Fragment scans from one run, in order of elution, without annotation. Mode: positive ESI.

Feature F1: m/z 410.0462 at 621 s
# m/z rel_int
1 368.9503 100
2 363.1591 19
3 364.0897 15
4 364.9590 14
5 379.1581 13
6 288.9595 13
7 368.3933 12
8 372.9117 11
9 327.9179 11
10 186.0813 11
11 345.9294 9
12 374.0815 9
13 367.8234 8
14 345.0948 7
15 329.2200 6
16 365.9227 6
17 375.1770 6
18 281.0979 5
19 377.0303 5
20 304.9767 5
21 351.0780 5
22 367.2484 4
23 316.2029 4
24 273.9840 4
25 379.9126 4
26 307.2282 4
27 291.1101 4
28 317.0313 3

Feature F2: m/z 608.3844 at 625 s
# m/z rel_int
1 547.2586 100
2 503.1781 91
3 309.0627 75
4 265.0901 66
5 221.0189 65
6 353.1287 60
7 397.1448 55
8 177.0517 50
9 485.0214 48
10 573.1080 33
11 441.0604 31
12 371.1813 29
13 459.1557 28
14 562.0697 21
15 415.1750 21
16 267.1414 20
17 327.1132 20
18 529.0754 19
19 283.2332 10
20 546.7433 9
21 219.0117 9
22 311.1742 9
23 223.1097 8
24 175.0449 8
25 562.8275 7
26 534.2466 7
27 263.0049 5
28 566.9346 5

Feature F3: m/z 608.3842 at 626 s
# m/z rel_int
1 503.1522 100
2 547.1607 100
3 353.0406 81
4 264.9864 73
5 309.0333 67
6 221.0718 65
7 176.9685 58
8 397.1225 57
9 459.1796 54
10 441.0936 49
11 573.0493 37
12 485.1133 35
13 327.1350 29
14 415.2265 26
15 371.3304 24
16 267.1159 22
17 283.1682 16
18 219.0169 14
19 175.1284 13
20 529.1117 13
21 560.7227 10
22 561.7582 9
23 263.1630 8
24 223.2131 8
25 567.0941 7
26 355.1351 7
27 370.8160 6
28 570.8669 5

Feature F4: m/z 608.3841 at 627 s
# m/z rel_int
1 547.1155 100
2 503.1727 63
3 353.0790 56
4 221.0057 45
5 177.1406 44
6 309.2308 43
7 265.0167 39
8 485.0390 37
9 397.0568 36
10 459.1896 23
11 441.0417 22
12 371.3120 20
13 573.1787 20
14 415.2868 18
15 327.1693 11
16 267.1651 9
17 223.1188 9
18 567.0323 8
19 308.6808 8
20 175.1564 7
21 528.7170 7
22 571.2097 7
23 283.0249 7
24 561.6943 7
25 311.2638 7
26 562.8406 6
27 577.3162 5
28 306.9102 5

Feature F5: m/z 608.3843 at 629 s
# m/z rel_int
1 547.1821 100
2 264.9806 87
3 353.0513 63
4 309.0199 62
5 502.9651 57
6 503.5073 48
7 177.2028 39
8 327.2571 33
9 397.2898 33
10 221.0033 32
11 441.0556 30
12 371.1241 30
13 484.9806 29
14 459.1944 25
15 560.9261 24
16 561.5223 17
17 223.0156 15
18 573.2917 15
19 541.0786 14
20 577.7004 13
21 529.1332 13
22 406.0001 13
23 572.6785 12
24 393.0010 11
25 463.0667 11
26 442.2240 11
27 282.9309 11
28 544.8726 11

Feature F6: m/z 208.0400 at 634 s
# m/z rel_int
1 166.8838 100
2 160.9672 90
3 127.1602 71
4 166.0352 67
5 157.1601 15
6 162.1607 13
7 165.0448 12
8 147.0856 11
9 151.0881 11
10 164.0493 10
11 180.0487 9
12 149.0632 6
13 163.1345 6
14 179.0062 6
15 171.0979 5
16 168.1360 4
17 174.8436 4
18 181.0795 4
19 145.0278 4
20 147.9125 3
21 170.2090 3
22 120.9848 3
23 119.0759 2
24 172.1196 2
25 174.0503 2
26 136.9737 2

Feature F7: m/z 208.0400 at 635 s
# m/z rel_int
1 166.8441 100
2 127.1189 81
3 160.9593 71
4 166.0813 69
5 157.0398 16
6 162.0692 13
7 165.0752 13
8 163.1353 12
9 147.1591 8
10 151.1088 7
11 176.8686 6
12 131.1375 6
13 164.1701 6
14 186.9358 5
15 143.1895 4
16 179.1144 4
17 170.2172 4
18 123.1072 4
19 149.1910 3
20 117.1196 3
21 134.8766 3
22 145.0050 3
23 89.0044 3
24 167.8141 2
25 174.9994 2
26 137.0087 2
27 184.7947 2
28 142.0818 2

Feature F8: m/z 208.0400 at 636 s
# m/z rel_int
1 127.0813 100
2 166.9465 85
3 161.0003 82
4 165.9958 55
5 157.1345 13
6 165.1295 13
7 147.0012 12
8 178.8834 10
9 122.1008 9
10 162.0521 9
11 151.1338 8
12 131.0453 7
13 178.1181 7
14 163.0196 7
15 164.0251 6
16 149.0146 5
17 167.7929 5
18 175.2012 4
19 133.0867 4
20 73.0868 4
21 183.8471 3
22 89.0319 3
23 123.1386 3
24 119.1207 3
25 185.8684 3
26 125.1115 3
27 148.1622 3

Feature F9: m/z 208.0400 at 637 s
# m/z rel_int
1 160.9821 100
2 166.8869 94
3 127.1271 93
4 166.1294 68
5 162.0656 14
6 147.0665 10
7 151.1469 9
8 167.8257 8
9 131.1420 7
10 181.1634 6
11 106.9401 5
12 163.0368 5
13 186.1483 4
14 174.9549 3
15 149.0372 3
16 179.1401 3
17 148.1758 3
18 184.0262 2
19 150.0706 2

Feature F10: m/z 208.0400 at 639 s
# m/z rel_int
1 127.1480 100
2 166.9408 100
3 160.9545 73
4 166.0691 62
5 164.9782 12
6 162.1012 10
7 117.0496 9
8 163.1062 8
9 151.1372 8
10 171.0507 8
11 131.1661 6
12 148.9787 6
13 179.1298 6
14 179.9830 5
15 175.1747 5
16 177.9726 5
17 158.9019 3
18 153.1428 2
19 136.9149 2
20 199.9182 2

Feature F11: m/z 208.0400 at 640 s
# m/z rel_int
1 166.8703 100
2 127.1492 97
3 160.9606 85
4 165.9617 48
5 147.1526 13
6 131.0784 12
7 162.9981 8
8 161.9379 8
9 117.1256 7
10 165.1472 7
11 178.9107 7
12 178.1955 7
13 144.8907 6
14 156.8351 6
15 151.1259 6
16 175.0945 5
17 149.1024 5
18 181.1000 4
19 143.1512 4
20 115.0322 4
21 133.1591 3
22 183.9092 3
23 159.0456 3
24 119.0132 2

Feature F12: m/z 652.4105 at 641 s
# m/z rel_int
1 309.0645 100
2 353.0437 100
3 591.2214 97
4 265.0815 86
5 221.0088 78
6 397.1761 76
7 547.1622 74
8 441.1539 67
9 617.1771 59
10 529.1273 48
11 327.2295 46
12 415.3309 46
13 503.2488 44
14 484.9523 35
15 605.6657 29
16 223.1746 28
17 506.7857 20
18 604.7495 17
19 371.0152 17
20 459.1405 16
21 611.1113 15
22 548.1721 14
23 618.8071 14
24 219.0175 14
25 282.9251 13
26 454.9145 13
27 267.1689 12
28 588.6932 11

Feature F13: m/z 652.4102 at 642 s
# m/z rel_int
1 591.1935 100
2 547.2926 74
3 353.0098 71
4 309.0675 65
5 397.1785 60
6 265.0006 51
7 441.1576 36
8 221.0380 33
9 617.0837 33
10 459.2233 29
11 371.2268 27
12 528.9423 26
13 503.3938 23
14 615.1921 18
15 267.2144 17
16 590.6437 16
17 415.2307 14
18 606.2170 14
19 219.0988 13
20 283.1037 13
21 485.2773 12
22 605.1986 12
23 504.3078 9
24 223.2217 9
25 262.9934 9
26 327.2959 9
27 337.2075 9
28 610.8023 8

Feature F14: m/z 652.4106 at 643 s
# m/z rel_int
1 547.1292 100
2 309.0201 74
3 265.1453 64
4 221.1535 61
5 591.3323 60
6 353.2928 57
7 371.2609 54
8 441.1075 49
9 528.8962 45
10 397.0131 41
11 506.6030 31
12 606.6239 22
13 610.4229 22
14 617.1693 22
15 611.0819 21
16 503.2169 19
17 415.0187 18
18 485.1530 17
19 223.1280 17
20 431.9149 16
21 327.2262 15
22 589.0960 14
23 502.5223 13
24 600.9460 13
25 604.9120 13
26 584.8481 12
27 458.9794 12
28 280.2003 11

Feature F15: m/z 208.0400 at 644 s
# m/z rel_int
1 127.1439 100
2 166.9401 63
3 160.9537 61
4 166.1109 49
5 117.1032 12
6 177.9398 11
7 175.1122 10
8 162.9507 8
9 179.1460 6
10 133.0999 5
11 165.1114 5
12 147.1178 4
13 180.1519 4
14 150.8783 4
15 164.1914 3
16 162.1204 3
17 171.1384 3
18 145.0906 3
19 148.1918 3
20 115.0581 2
21 152.9169 2
22 172.0959 2

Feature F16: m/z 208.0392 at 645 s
# m/z rel_int
1 127.0821 100
2 166.8547 59
3 160.9914 44
4 165.9489 28
5 131.0708 27
6 73.0682 22
7 117.0399 9
8 147.0464 7
9 161.9890 6
10 132.1097 6
11 175.1044 5
12 179.0013 5
13 162.9486 5
14 165.0428 4
15 150.9629 3
16 148.9559 3
17 115.0785 3
18 168.1871 2

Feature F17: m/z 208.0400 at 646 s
# m/z rel_int
1 127.0594 100
2 166.8219 59
3 160.9885 53
4 131.0587 42
5 73.0891 35
6 165.9085 24
7 117.0267 9
8 147.1817 8
9 165.0508 6
10 164.0559 6
11 178.2288 5
12 175.1879 5
13 178.9018 5
14 163.0367 5
15 151.1816 4
16 121.0057 3
17 162.0616 3
18 125.1065 3
19 132.1004 2
20 180.0934 2
21 176.0892 2

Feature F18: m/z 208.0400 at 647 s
# m/z rel_int
1 127.1061 100
2 166.8647 41
3 131.0638 38
4 160.9813 30
5 165.9791 17
6 117.0421 7
7 162.0631 6
8 147.0846 6
9 178.9428 5
10 175.0732 4
11 100.1132 3
12 133.0896 3
13 164.9939 3

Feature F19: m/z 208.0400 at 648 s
# m/z rel_int
1 127.1073 100
2 166.8483 41
3 161.0022 28
4 131.1314 26
5 165.9890 21
6 117.1574 4
7 162.0028 4
8 179.1155 4
9 147.1308 3
10 163.0930 3
11 149.0952 2
12 151.0711 2
13 132.1487 2

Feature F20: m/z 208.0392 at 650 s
# m/z rel_int
1 127.0983 100
2 166.8712 39
3 131.0605 32
4 161.0051 31
5 165.9373 25
6 162.0094 7
7 178.0608 5
8 178.8820 4
9 144.9987 4
10 151.0663 4
11 163.0077 3
12 165.0641 3
13 174.9854 2
14 147.0802 2
15 149.0279 2

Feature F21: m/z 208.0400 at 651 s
# m/z rel_int
1 127.1260 100
2 131.0908 33
3 166.8909 32
4 160.9640 24
5 166.0904 24
6 162.1116 8
7 117.0689 4
8 175.1800 4
9 147.1614 3
10 132.0906 3
11 165.1493 2

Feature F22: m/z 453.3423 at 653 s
# m/z rel_int
1 336.1515 100
2 209.1203 71
3 226.1258 63
4 210.1389 39
5 417.2232 34
6 337.1696 18
7 335.2535 13
8 228.0736 11
9 227.1970 11
10 418.2117 9
11 182.2248 7
12 343.2907 6
13 309.2602 5
14 308.1511 3
15 326.2383 3
16 211.0479 3

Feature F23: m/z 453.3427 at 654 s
# m/z rel_int
1 336.1339 100
2 209.1463 76
3 226.1756 69
4 417.2315 38
5 210.1250 37
6 337.2448 23
7 335.2858 14
8 418.2321 14
9 227.2025 13
10 228.1551 11
11 182.0679 7
12 343.2971 6
13 309.2625 5
14 326.2606 4
15 308.2262 4
16 211.1263 4
17 138.9809 2

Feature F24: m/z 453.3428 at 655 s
# m/z rel_int
1 336.1681 100
2 209.1020 76
3 226.1378 75
4 210.1630 43
5 417.2823 35
6 337.2057 20
7 227.1935 13
8 335.2390 12
9 228.1035 10
10 418.2914 9
11 182.1826 6
12 309.2175 5
13 326.2651 4
14 343.2834 4
15 308.2009 4
16 211.0525 3

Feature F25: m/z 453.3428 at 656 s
# m/z rel_int
1 336.1617 100
2 226.0873 66
3 209.1053 65
4 210.1324 40
5 417.2379 33
6 337.1736 17
7 335.2008 12
8 227.2026 12
9 228.0634 10
10 418.2523 7
11 182.1263 7
12 343.2641 5
13 326.2160 5
14 211.0901 5
15 309.1868 4
16 308.2920 4

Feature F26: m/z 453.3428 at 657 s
# m/z rel_int
1 336.1456 100
2 209.1102 69
3 226.1622 66
4 417.2388 35
5 210.1229 35
6 337.1560 18
7 227.1761 13
8 335.2479 11
9 228.1342 10
10 418.2173 10
11 343.2797 6
12 326.2276 5
13 182.1160 5
14 308.2841 4
15 211.1162 3
16 309.3019 3

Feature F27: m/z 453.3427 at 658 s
# m/z rel_int
1 336.1953 100
2 209.1413 74
3 226.1791 69
4 210.1626 37
5 417.2008 34
6 337.1084 19
7 228.1276 11
8 335.1723 10
9 227.2009 10
10 418.2743 10
11 343.2708 6
12 182.1436 5
13 309.1556 5
14 326.2253 4
15 308.2684 4
16 211.1143 3
17 139.0145 3

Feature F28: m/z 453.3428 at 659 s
# m/z rel_int
1 336.1929 100
2 209.1210 75
3 226.1356 69
4 210.0915 40
5 417.2325 38
6 337.1998 18
7 228.0856 12
8 335.2138 12
9 227.1766 12
10 418.2824 8
11 343.2081 5
12 309.1963 5
13 182.1278 4
14 211.1152 4
15 326.2424 4
16 308.2362 4
17 318.2243 2

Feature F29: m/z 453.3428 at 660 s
# m/z rel_int
1 336.1519 100
2 209.1568 76
3 226.1529 64
4 417.3052 38
5 210.1509 37
6 337.1990 17
7 227.1781 11
8 228.1343 11
9 335.2077 10
10 418.2866 8
11 343.2129 6
12 182.1554 6
13 309.2498 5
14 308.1732 4
15 211.1343 3
16 326.2832 3
17 192.1391 3
18 139.0054 2
19 318.1579 2

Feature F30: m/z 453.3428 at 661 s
# m/z rel_int
1 336.1556 100
2 209.1308 71
3 226.1688 68
4 210.0943 38
5 417.1852 34
6 337.1742 18
7 335.2344 13
8 228.1309 11
9 227.1976 10
10 418.2527 9
11 309.2171 6
12 182.1381 5
13 326.3209 5
14 308.2692 5
15 343.2958 4
16 211.1128 4

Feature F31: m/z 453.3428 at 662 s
# m/z rel_int
1 336.1680 100
2 226.1331 69
3 209.1273 69
4 210.1152 39
5 417.1983 36
6 337.1733 17
7 335.1705 10
8 228.0902 10
9 227.2067 10
10 418.1987 9
11 182.1495 7
12 309.2191 6
13 343.3142 4
14 326.2494 4
15 211.1179 3
16 139.0498 3
17 308.2652 3

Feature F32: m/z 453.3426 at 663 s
# m/z rel_int
1 336.0928 100
2 209.1299 75
3 226.1782 75
4 417.2431 43
5 210.1305 39
6 337.1980 18
7 335.2412 12
8 227.1743 12
9 228.1353 11
10 418.2174 10
11 343.3218 6
12 182.1331 6
13 211.0824 5
14 309.2014 5
15 326.3037 4
16 308.2454 3
17 318.1982 2
18 192.0946 2

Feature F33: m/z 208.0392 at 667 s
# m/z rel_int
1 127.0887 100
2 161.0088 29
3 131.0643 28
4 167.0106 27
5 165.9838 17
6 147.0323 3
7 162.0383 3
8 132.0520 2
9 165.1177 2
10 149.0051 2

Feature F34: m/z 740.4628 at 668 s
# m/z rel_int
1 397.0532 100
2 679.2589 99
3 485.1309 80
4 309.0619 79
5 635.1271 74
6 352.9218 74
7 265.0301 52
8 590.9063 52
9 441.1584 46
10 617.1442 43
11 221.0932 32
12 503.3051 31
13 415.2729 29
14 459.2318 29
15 267.1565 22
16 694.3159 20
17 529.0930 20
18 704.2033 20
19 311.1915 17
20 661.1848 16
21 573.0296 16
22 399.2843 13
23 371.0881 13
24 705.4124 13
25 560.1585 11
26 711.9456 10
27 704.8989 9
28 638.7101 9

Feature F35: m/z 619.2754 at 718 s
# m/z rel_int
1 464.0555 100
2 446.1373 33
3 571.0999 14
4 465.1346 12
5 589.0912 9
6 448.1768 7
7 447.0862 4
8 572.0273 3
9 402.1312 2

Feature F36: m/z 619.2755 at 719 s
# m/z rel_int
1 464.1283 100
2 446.1074 35
3 571.0927 17
4 465.0651 12
5 589.1246 9
6 448.0903 5
7 447.1838 5
8 572.2325 3
9 402.1118 3

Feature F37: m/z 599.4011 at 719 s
# m/z rel_int
1 563.3353 100
2 337.1565 55
3 355.1762 20
4 453.2524 17
5 564.2497 16
6 210.0825 14
7 454.2001 8
8 436.2530 8
9 336.2585 7
10 338.1966 6
11 245.1288 5
12 435.2626 5
13 471.3864 4
14 545.2252 3
15 228.1299 3
16 227.1037 3
17 354.0936 2

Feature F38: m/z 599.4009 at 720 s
# m/z rel_int
1 563.2607 100
2 337.1678 60
3 355.1194 26
4 564.3200 20
5 210.1482 17
6 453.2955 17
7 436.2012 9
8 454.2201 9
9 336.1445 7
10 435.3114 7
11 338.0732 6
12 245.1603 5
13 545.3145 4
14 471.3129 4
15 228.1059 4
16 356.1291 2
17 227.2018 2
18 209.1588 2
19 354.1709 2

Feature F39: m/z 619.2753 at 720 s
# m/z rel_int
1 464.1193 100
2 446.0824 32
3 465.0742 16
4 571.0030 15
5 589.1393 10
6 447.1009 8
7 448.1132 5
8 572.0807 4
9 402.1492 2
10 465.9948 2

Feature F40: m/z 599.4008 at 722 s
# m/z rel_int
1 563.2627 100
2 337.1538 59
3 564.3033 22
4 355.1209 22
5 210.1529 16
6 453.2654 16
7 338.0914 9
8 454.1793 8
9 436.2341 8
10 336.0598 7
11 471.3717 6
12 435.2730 5
13 245.1248 5
14 545.3349 3
15 553.0612 3
16 228.1284 3
17 209.0737 3
18 227.1642 3
19 437.2199 2
20 526.3591 2

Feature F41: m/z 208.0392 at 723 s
# m/z rel_int
1 166.8806 100
2 160.9809 76
3 165.9728 65
4 127.1061 41
5 147.1443 20
6 151.0094 16
7 178.8165 15
8 165.1093 11
9 161.9685 10
10 162.9237 9
11 145.1729 7
12 131.1582 6
13 155.9956 6
14 178.1774 6
15 89.1167 6
16 119.1132 5
17 168.7971 4
18 149.0900 4
19 174.9285 4
20 135.1386 4
21 184.9079 3
22 116.9793 3
23 108.1085 2

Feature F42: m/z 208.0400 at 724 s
# m/z rel_int
1 166.8976 100
2 161.0165 72
3 166.0251 66
4 147.1090 21
5 151.1119 15
6 162.0746 14
7 133.1554 12
8 163.1191 12
9 145.0394 10
10 121.0437 8
11 171.1623 7
12 179.0871 7
13 123.0981 6
14 165.0023 6
15 135.0850 5
16 89.0940 4
17 174.8160 4
18 164.0545 4
19 156.9627 3
20 180.0693 3
21 72.9714 2
22 151.9588 2
23 129.1349 2
24 149.1366 2

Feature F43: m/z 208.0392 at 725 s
# m/z rel_int
1 166.8960 100
2 160.9738 65
3 166.0422 65
4 127.1434 28
5 147.0422 18
6 151.0187 10
7 161.9684 8
8 145.1073 7
9 135.1587 5
10 123.1325 5
11 179.0868 5
12 162.9046 4
13 148.9353 4
14 174.0265 3
15 143.8688 3
16 171.1143 2
17 190.2301 2

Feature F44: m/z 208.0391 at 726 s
# m/z rel_int
1 166.9322 100
2 166.0020 80
3 160.9787 65
4 127.1189 34
5 147.1138 24
6 151.1610 15
7 133.1425 14
8 145.1826 11
9 162.0363 11
10 171.1275 9
11 178.8545 9
12 165.0105 8
13 163.0680 8
14 150.1373 4
15 167.8463 4
16 175.1137 4
17 157.0911 4
18 84.8807 4
19 149.1682 4
20 137.1493 3
21 181.0044 3
22 164.0451 3
23 117.1478 3
24 148.0792 3
25 174.1556 3
26 119.1085 3
27 180.1099 3
28 184.0350 2

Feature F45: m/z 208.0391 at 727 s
# m/z rel_int
1 166.9066 100
2 160.9748 84
3 166.1001 71
4 127.1419 47
5 151.1322 27
6 147.0437 22
7 165.0616 16
8 178.8076 14
9 145.1440 14
10 177.7815 14
11 133.1599 13
12 162.1829 12
13 171.1687 9
14 123.0336 7
15 175.1970 7
16 149.1347 6
17 148.0752 5
18 125.1572 5
19 131.1311 4
20 163.0341 4
21 116.9443 4
22 180.1170 4
23 163.9957 4
24 142.8723 3
25 137.1095 3
26 135.0818 2
27 176.0067 2
28 84.9852 2

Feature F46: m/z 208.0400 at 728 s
# m/z rel_int
1 166.8922 100
2 161.0167 69
3 165.9892 44
4 127.0899 41
5 151.0640 23
6 133.0983 17
7 147.1771 16
8 89.0583 12
9 162.2000 12
10 165.2080 11
11 179.1045 10
12 145.0811 9
13 163.1556 8
14 178.0182 6
15 131.0972 5
16 123.1329 4
17 148.9035 3
18 135.1635 3
19 171.1981 3
20 148.0755 2
21 107.1237 2
22 124.1413 2
23 152.1442 2

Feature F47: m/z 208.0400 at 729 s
# m/z rel_int
1 166.8878 100
2 160.9448 66
3 165.9393 54
4 127.0855 34
5 151.0750 29
6 89.0599 19
7 147.1353 15
8 133.0478 12
9 151.9628 11
10 164.1132 10
11 145.0054 8
12 162.0394 7
13 180.1297 7
14 178.0774 6
15 169.1270 6
16 148.1572 6
17 131.1001 6
18 119.1160 5
19 165.0820 5
20 171.2065 4
21 149.1423 4
22 116.9168 4
23 175.9553 4
24 163.1759 3
25 179.2075 3
26 71.9280 2
27 181.1885 2

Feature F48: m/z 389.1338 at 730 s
# m/z rel_int
1 329.0894 100
2 357.0852 63
3 330.0331 15
4 339.0385 12
5 313.0503 11
6 358.0631 10
7 311.0257 4
8 314.1057 2
9 295.0883 2

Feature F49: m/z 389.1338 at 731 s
# m/z rel_int
1 329.1210 100
2 357.0608 68
3 330.0245 18
4 358.0285 11
5 313.0646 11
6 339.0048 10
7 311.0737 5
8 295.1398 2

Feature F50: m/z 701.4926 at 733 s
# m/z rel_int
1 683.3968 100
2 665.3402 52
3 657.4699 45
4 666.4119 26
5 591.4248 25
6 658.4583 17
7 684.5135 13
8 457.3102 13
9 639.4594 13
10 574.3286 12
11 475.2523 11
12 659.4286 10
13 656.4485 10
14 640.4020 10
15 592.4671 8
16 458.2335 8
17 654.9691 7
18 617.3810 6
19 419.2852 6
20 474.3698 6
21 655.6024 6
22 541.4107 6
23 573.3981 5
24 518.3710 5
25 532.2812 5
26 600.3004 5
27 681.3735 4
28 557.4109 4

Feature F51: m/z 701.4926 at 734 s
# m/z rel_int
1 683.3565 100
2 665.3571 67
3 657.3927 54
4 666.4568 32
5 591.3992 31
6 684.3684 26
7 457.1438 20
8 658.4669 17
9 574.3882 16
10 475.2081 15
11 639.3995 13
12 640.4959 13
13 656.4675 10
14 532.3238 9
15 419.2243 9
16 592.3145 9
17 541.3124 8
18 659.3960 8
19 573.3555 8
20 655.5949 8
21 474.2194 8
22 641.3827 8
23 558.3448 8
24 458.2907 7
25 681.4402 7
26 431.2057 6
27 559.3008 6
28 600.3419 6

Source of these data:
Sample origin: Thalassiosira pseudonana
Mass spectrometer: Thermo Scientific LTQ FT Ultra
Sample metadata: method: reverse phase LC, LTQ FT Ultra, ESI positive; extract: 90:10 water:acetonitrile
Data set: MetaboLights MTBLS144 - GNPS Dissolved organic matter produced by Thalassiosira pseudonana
